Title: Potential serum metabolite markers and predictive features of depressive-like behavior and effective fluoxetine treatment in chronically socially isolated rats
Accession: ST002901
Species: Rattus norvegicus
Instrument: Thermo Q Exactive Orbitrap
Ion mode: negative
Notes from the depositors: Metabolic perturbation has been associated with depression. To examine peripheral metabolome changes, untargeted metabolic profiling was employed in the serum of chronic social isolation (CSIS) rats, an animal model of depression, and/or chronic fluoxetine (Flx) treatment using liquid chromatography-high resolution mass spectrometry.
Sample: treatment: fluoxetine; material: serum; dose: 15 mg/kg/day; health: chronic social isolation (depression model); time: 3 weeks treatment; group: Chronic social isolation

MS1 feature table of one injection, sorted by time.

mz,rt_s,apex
89.0072,1152,1.6e4
121.0056,1152,8.3e3
68.9957,1152,7.7e3
136.0527,1152,7.7e3
164.0363,1152,7.4e3
89.0026,1155,7.4e4
89.0340,1159,5.5e4
157.0516,1159,1.4e4
188.0572,1159,1.4e4
162.0782,1159,7.2e3
75.0090,1162,3.3e5
71.0139,1162,1.1e5
89.0143,1162,4.1e4
256.9367,1162,1.3e4
166.0519,1162,1.0e4
121.0308,1165,1.0e5
88.0412,1165,1.3e4
95.0257,1172,1.0e4
89.0480,1175,6.7e4
89.0157,1178,4.5e4
101.0254,1182,2.8e5
114.0257,1182,7.5e3
89.0351,1185,5.6e4
103.9532,1185,9.2e3
278.9806,1185,7.1e3
129.0400,1188,8.8e3
94.0053,1188,7.1e3
128.0461,1195,1.8e4
398.9830,1195,1.4e4
140.0113,1195,7.1e3
91.0293,1198,2.5e5
89.0024,1198,7.3e4
174.9483,1198,2.9e4
218.9826,1201,2.7e5
191.9471,1201,2.3e4
208.9539,1201,1.8e4
146.9623,1205,4.9e5
178.9498,1205,1.1e5
188.9725,1205,9.7e4
242.9435,1205,6.2e4
320.8861,1205,5.2e4
164.9281,1205,3.9e4
416.9276,1205,1.7e4
136.0415,1205,1.7e4
318.9069,1205,1.6e4
182.9466,1205,9.2e3
216.9671,1205,8.0e3
173.1190,1205,7.9e3
89.0470,1208,6.9e4
348.9402,1208,3.4e4
174.9633,1208,2.8e4
89.0074,1208,2.0e4
166.9252,1208,1.8e4
174.9670,1208,1.3e4
310.9310,1208,1.1e4
130.8763,1208,1.0e4
174.8658,1208,9.5e3
352.8530,1208,7.6e3
434.8712,1208,7.4e3
175.0187,1208,7.3e3
101.0254,1211,2.8e5
86.0002,1211,1.2e5
118.9675,1211,1.1e5
304.9139,1211,1.0e5
286.9695,1211,5.0e4
263.0083,1211,4.5e4
219.9860,1211,1.8e4
372.9012,1211,1.8e4
392.9664,1211,1.7e4
386.8942,1211,9.9e3
318.9293,1211,9.8e3
174.9648,1215,3.5e4
197.0228,1215,2.7e4
130.9667,1215,1.7e4
235.9727,1215,1.4e4
77.0155,1215,1.3e4
150.9551,1215,1.2e4
161.0272,1215,9.7e3
176.8441,1215,9.1e3
124.8868,1215,8.8e3
185.0827,1215,8.6e3
177.9531,1215,8.3e3
172.9775,1215,7.2e3
89.0474,1218,7.7e4
460.9540,1218,1.4e4
186.9236,1218,7.8e3
126.9372,1221,3.2e5
141.0569,1221,8.9e3
388.8740,1221,8.8e3
132.8692,1224,3.1e5
89.0339,1224,5.1e4
193.8777,1224,1.1e4
129.0570,1231,4.4e5
91.0293,1231,2.6e5
89.0422,1231,1.4e4
126.9371,1234,3.4e5
75.0089,1234,3.4e5
122.8996,1234,1.1e4
224.9264,1234,7.3e3
170.9452,1234,7.2e3
89.0160,1238,4.6e4
330.9959,1238,2.6e4
163.0411,1238,1.0e4
384.9351,1238,7.1e3
121.0308,1241,1.1e5
354.9571,1241,1.6e4
169.0879,1241,1.0e4
136.0527,1241,9.7e3
247.8716,1241,8.4e3
243.9130,1241,7.4e3
186.9152,1244,7.1e3
77.0156,1247,9.6e3
170.8342,1251,5.7e4
89.0346,1251,4.5e4
168.8372,1251,3.0e4
172.8308,1251,2.3e4
174.8292,1251,1.0e4
122.8955,1251,7.9e3
129.0570,1254,4.7e5
116.9084,1254,2.5e5
118.9054,1254,2.2e5
78.9191,1254,1.0e4
224.8886,1254,7.2e3
61.9882,1257,5.0e5
174.9598,1257,2.2e4
153.0316,1257,8.8e3
129.0400,1257,7.4e3
89.0481,1261,6.8e4
89.0034,1261,5.4e4
89.0344,1270,5.4e4
243.9679,1270,1.4e4
126.9371,1274,4.0e5
91.0293,1274,2.5e5
118.9054,1274,2.1e5
94.9816,1274,8.1e3
145.0518,1277,4.4e4
118.0605,1277,8.6e3
185.8664,1277,8.6e3
384.9350,1277,8.5e3
139.0048,1277,7.6e3
68.9957,1277,7.1e3
132.8692,1280,3.2e5
84.9436,1280,1.4e4
242.0521,1284,7.3e3
118.0172,1284,7.2e3
155.8753,1287,1.5e5
210.8678,1287,9.8e3
120.9025,1290,7.9e4
77.0156,1290,1.1e4
94.0054,1290,9.8e3
126.9372,1293,3.9e5
89.0279,1293,2.4e5
89.0025,1293,7.3e4
89.0343,1297,5.1e4
112.9911,1297,1.5e4
178.8160,1297,9.3e3
360.9740,1297,7.3e3
86.0002,1300,1.4e5
89.0162,1300,4.4e4
159.1036,1300,1.7e4
186.0463,1300,1.2e4
80.9172,1300,1.0e4
304.0253,1300,9.6e3
129.0570,1303,4.8e5
75.0089,1303,3.3e5
128.9343,1303,2.7e5
137.0255,1303,8.1e4
187.0427,1303,4.2e4
160.8979,1303,3.6e4
158.0161,1303,1.1e4
187.0087,1303,9.3e3
131.0725,1307,1.3e5
126.0209,1307,3.2e4
197.9638,1307,1.7e4
164.0364,1307,7.7e3
245.8748,1307,7.1e3
292.9865,1310,1.3e4
368.9499,1310,1.2e4
337.0128,1310,9.6e3
112.0054,1310,9.1e3
149.0465,1310,8.0e3
125.0369,1310,7.7e3
148.9712,1313,7.9e3
324.9239,1317,1.9e4
269.0254,1317,1.5e4
103.9523,1317,1.1e4
112.9829,1317,1.0e4
88.9890,1317,8.3e3
236.1058,1317,7.9e3
126.9372,1320,4.3e5
116.9085,1320,2.3e5
120.9025,1320,7.0e4
89.0481,1320,5.4e4
129.9375,1320,1.1e4
245.9475,1320,8.6e3
221.0127,1323,1.9e4
94.0395,1323,8.9e3
91.0293,1326,2.6e5
140.0113,1326,7.9e3
132.8691,1330,4.0e5
